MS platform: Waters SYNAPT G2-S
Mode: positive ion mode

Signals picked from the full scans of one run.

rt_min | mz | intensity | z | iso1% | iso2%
2.43 | 211.144 | 1.2e3 | - | - | -
2.43 | 251.103 | 1.1e3 | - | - | -
2.45 | 375.238 | 8.0e3 | 1 | 24 | -
2.45 | 269.111 | 6.8e3 | 1 | 11 | -
2.45 | 217.154 | 2.8e3 | 1 | 12 | -
2.45 | 235.069 | 2.4e3 | - | - | -
2.45 | 351.128 | 1.5e3 | - | - | -
2.45 | 248.100 | 9.6e2 | - | - | -
2.45 | 213.088 | 5.7e2 | - | - | -
2.47 | 297.108 | 3.7e3 | 1 | 15 | -
2.47 | 319.090 | 2.8e3 | - | - | -
2.47 | 239.136 | 1.0e3 | - | - | -
2.47 | 168.066 | 8.6e2 | - | - | -
2.48 | 336.228 | 7.1e2 | - | - | -
2.48 | 402.246 | 6.0e2 | - | - | -
2.50 | 202.106 | 6.6e2 | - | - | -
2.52 | 293.113 | 4.5e3 | - | - | -
2.52 | 333.105 | 1.9e3 | 1 | 17 | -
2.52 | 311.124 | 1.1e3 | - | - | -
2.52 | 278.856 | 6.6e2 | - | - | -
2.53 | 245.155 | 5.9e2 | - | - | -
2.55 | 378.126 | 5.3e2 | - | - | -
2.57 | 254.009 | 2.5e3 | - | - | -
2.57 | 348.176 | 1.0e3 | - | - | -
2.57 | 211.107 | 7.9e2 | - | - | -
2.57 | 140.070 | 7.3e2 | - | - | -
2.57 | 275.992 | 5.7e2 | - | - | -
2.59 | 372.242 | 1.0e3 | - | - | -
2.59 | 261.140 | 5.9e2 | - | - | -
2.59 | 291.131 | 5.7e2 | - | - | -
2.59 | 370.158 | 5.3e2 | - | - | -
2.59 | 364.161 | 5.1e2 | - | - | -
2.60 | 388.135 | 1.4e3 | 1 | 23 | -
2.60 | 231.074 | 1.2e3 | - | - | -
2.60 | 387.049 | 1.1e3 | - | - | -
2.60 | 530.066 | 9.4e2 | 1 | 24 | -
2.60 | 432.099 | 7.1e2 | - | - | -
2.62 | 410.116 | 5.3e3 | 1 | 21 | -
2.62 | 174.044 | 1.3e3 | - | - | -
2.62 | 245.160 | 1.0e3 | - | - | -
2.62 | 144.048 | 8.8e2 | - | - | -
2.62 | 334.161 | 6.3e2 | - | - | -
2.62 | 402.015 | 5.7e2 | - | - | -
2.62 | 389.249 | 5.3e2 | - | - | -
2.62 | 273.133 | 4.9e2 | - | - | -
2.64 | 192.065 | 3.0e3 | 1 | 12 | -
2.64 | 146.060 | 2.5e3 | - | - | -
2.64 | 356.143 | 1.3e3 | - | - | -
2.64 | 322.187 | 1.2e3 | - | - | -
2.64 | 209.092 | 9.8e2 | - | - | -
2.64 | 130.057 | 8.7e2 | - | - | -
2.64 | 382.121 | 5.9e2 | - | - | -
2.65 | 505.996 | 3.6e3 | 1 | 12 | 7
2.65 | 364.065 | 1.9e3 | - | - | -
2.65 | 527.978 | 1.4e3 | 1 | 18 | -
2.65 | 408.028 | 1.1e3 | - | - | -
2.65 | 148.060 | 7.3e2 | - | - | -
2.65 | 135.031 | 6.5e2 | - | - | -
2.65 | 417.984 | 5.1e2 | - | - | -
2.67 | 625.945 | 1.1e3 | - | - | -
2.67 | 647.927 | 8.2e2 | - | - | -
2.67 | 767.876 | 7.9e2 | - | - | -
2.67 | 499.980 | 6.6e2 | - | - | -
2.67 | 326.132 | 6.1e2 | - | - | -
2.69 | 371.239 | 5.1e3 | - | - | -
2.69 | 521.960 | 5.5e2 | - | - | -
2.69 | 537.935 | 5.3e2 | - | - | -
2.69 | 168.096 | 5.3e2 | - | - | -
2.73 | 362.157 | 6.6e2 | - | - | -
2.73 | 303.147 | 5.9e2 | - | - | -
2.75 | 294.144 | 3.2e3 | 1 | 11 | -
2.75 | 267.133 | 1.7e3 | - | - | -
2.75 | 260.128 | 1.5e3 | - | - | -
2.75 | 316.126 | 9.6e2 | - | - | -
2.75 | 331.143 | 9.6e2 | - | - | -
2.75 | 159.067 | 7.8e2 | - | - | -
2.77 | 279.133 | 9.2e2 | - | - | -
2.79 | 143.073 | 7.8e3 | - | - | -
2.79 | 285.138 | 7.8e3 | 1 | 21 | -
2.79 | 289.169 | 2.8e3 | 1 | 25 | -
2.79 | 130.065 | 1.8e3 | - | - | -
2.79 | 120.245 | 5.9e2 | - | - | -
2.79 | 475.214 | 5.5e2 | - | - | -
2.80 | 357.213 | 1.4e3 | - | - | -
2.80 | 237.135 | 1.2e3 | - | - | -
2.80 | 158.060 | 9.1e2 | - | - | -
2.80 | 132.081 | 7.2e2 | - | - | -
2.80 | 190.086 | 7.0e2 | - | - | -
2.80 | 320.171 | 6.0e2 | - | - | -
2.80 | 289.116 | 5.5e2 | - | - | -
2.80 | 305.164 | 5.2e2 | - | - | -
2.82 | 292.100 | 1.3e3 | 1 | 32 | -
2.82 | 194.124 | 1.0e3 | - | - | -
2.82 | 351.981 | 9.9e2 | - | - | -
2.82 | 206.081 | 7.0e2 | - | - | -
2.82 | 142.065 | 5.7e2 | - | - | -
2.82 | 307.145 | 5.2e2 | - | - | -
2.84 | 366.176 | 1.8e3 | 1 | 23 | -
2.84 | 219.134 | 1.6e3 | - | - | -
2.84 | 241.116 | 1.5e3 | - | - | -
2.84 | 173.129 | 8.5e2 | - | - | -
2.85 | 252.146 | 5.5e2 | - | - | -
2.87 | 303.095 | 2.5e3 | 1 | 20 | -
2.87 | 389.203 | 5.3e2 | - | - | -
2.89 | 281.113 | 6.0e3 | 1 | 14 | -
2.89 | 188.068 | 5.9e3 | 1 | 19 | -
2.89 | 339.955 | 1.6e3 | 1 | 26 | -
2.89 | 443.931 | 1.2e3 | - | - | -
2.89 | 314.110 | 6.8e2 | - | - | -
2.91 | 405.973 | 1.3e3 | - | - | -
2.91 | 323.983 | 1.2e3 | - | - | -
2.91 | 300.095 | 9.2e2 | - | - | -
2.91 | 383.153 | 8.2e2 | - | - | -
2.91 | 275.102 | 7.5e2 | - | - | -
2.91 | 527.015 | 7.3e2 | - | - | -
2.92 | 210.050 | 4.6e3 | 1 | 12 | -
2.92 | 467.079 | 2.8e3 | - | - | -
2.92 | 317.974 | 1.9e3 | - | - | -
2.92 | 361.937 | 1.0e3 | - | - | -
2.92 | 385.084 | 8.1e2 | - | - | -
2.92 | 238.015 | 8.0e2 | - | - | -
2.92 | 315.152 | 7.3e2 | - | - | -
2.92 | 387.177 | 6.4e2 | - | - | -
2.92 | 132.053 | 6.0e2 | - | - | -
2.92 | 489.061 | 5.8e2 | - | - | -
2.92 | 259.997 | 5.6e2 | - | - | -
2.92 | 319.090 | 5.6e2 | - | - | -
2.92 | 266.011 | 5.2e2 | - | - | -
2.92 | 348.176 | 5.2e2 | - | - | -
2.92 | 384.196 | 5.0e2 | - | - | -
2.94 | 149.060 | 7.7e3 | - | - | -
2.94 | 302.000 | 4.7e3 | 1 | 11 | -
2.94 | 483.051 | 3.1e3 | 1 | 28 | 11
2.94 | 459.904 | 2.5e3 | 1 | 21 | -
2.94 | 118.086 | 2.3e3 | - | - | -
2.94 | 164.071 | 2.0e3 | - | - | -
2.94 | 437.922 | 1.6e3 | - | - | -
2.94 | 107.049 | 1.5e3 | - | - | -
2.94 | 423.196 | 1.4e3 | - | - | -
2.94 | 297.107 | 1.4e3 | - | - | -
2.94 | 541.899 | 1.2e3 | - | - | -
2.94 | 427.953 | 8.0e2 | 1 | 36 | 35
2.94 | 148.076 | 6.9e2 | - | - | -
2.94 | 387.027 | 6.7e2 | - | - | -
2.94 | 310.176 | 6.3e2 | - | - | -
2.94 | 369.111 | 6.2e2 | - | - | -
2.94 | 418.172 | 5.1e2 | - | - | -
2.96 | 119.073 | 3.7e3 | - | - | -
2.96 | 146.060 | 1.9e3 | - | - | -
2.96 | 451.102 | 1.4e3 | 1 | 30 | -
2.96 | 268.127 | 1.2e3 | - | - | -
2.96 | 361.170 | 1.0e3 | - | - | -
2.96 | 351.175 | 8.3e2 | - | - | -
2.96 | 333.165 | 8.0e2 | - | - | -
2.96 | 244.075 | 6.7e2 | - | - | -
2.96 | 117.057 | 6.4e2 | - | - | -
2.97 | 131.049 | 5.1e3 | - | - | -
2.97 | 118.073 | 5.0e3 | - | - | -
2.97 | 421.949 | 3.4e3 | 1 | 12 | 14
2.97 | 505.033 | 2.3e3 | 1 | 25 | 21
2.97 | 261.087 | 2.1e3 | - | - | -
2.97 | 120.154 | 1.5e3 | - | - | -
2.97 | 397.168 | 1.4e3 | - | - | -
2.97 | 365.191 | 9.7e2 | - | - | -
2.97 | 102.046 | 9.4e2 | - | - | -
2.97 | 329.170 | 6.8e2 | - | - | -
2.97 | 497.054 | 6.1e2 | - | - | -
2.97 | 393.087 | 6.0e2 | - | - | -
2.97 | 468.081 | 5.7e2 | - | - | -
2.97 | 329.127 | 5.2e2 | - | - | -
2.97 | 579.852 | 5.1e2 | - | - | -
2.99 | 375.187 | 1.1e3 | - | - | -
2.99 | 120.224 | 1.1e3 | - | - | -
2.99 | 289.118 | 9.2e2 | - | - | -
3.01 | 481.886 | 1.4e3 | - | - | -
3.01 | 245.095 | 1.4e3 | - | - | -
3.01 | 286.023 | 9.8e2 | - | - | -
3.01 | 601.833 | 6.4e2 | - | - | -
3.03 | 246.145 | 9.4e2 | - | - | -
3.03 | 130.050 | 8.1e2 | - | - | -
3.03 | 153.041 | 6.0e2 | - | - | -
3.04 | 181.097 | 1.3e3 | - | - | -
3.04 | 341.145 | 5.3e2 | - | - | -
3.07 | 352.111 | 5.7e2 | - | - | -
3.09 | 384.205 | 9.1e2 | - | - | -
3.11 | 251.103 | 5.4e2 | - | - | -
3.12 | 199.107 | 2.7e3 | 1 | 14 | -
3.14 | 383.203 | 4.2e3 | - | - | -
3.14 | 153.102 | 7.5e2 | - | - | -
3.16 | 150.059 | 2.3e3 | - | - | -
3.16 | 436.757 | 9.7e2 | - | - | -
3.17 | 230.102 | 7.4e2 | - | - | -
3.17 | 638.696 | 6.6e2 | - | - | -
3.17 | 184.097 | 6.1e2 | - | - | -
3.17 | 221.949 | 5.9e2 | - | - | -
3.17 | 262.075 | 5.7e2 | - | - | -
3.19 | 247.129 | 6.6e3 | - | - | -
3.19 | 301.079 | 2.9e3 | 1 | 16 | -
3.19 | 405.196 | 1.1e3 | - | - | -
3.21 | 130.055 | 7.7e2 | - | - | -
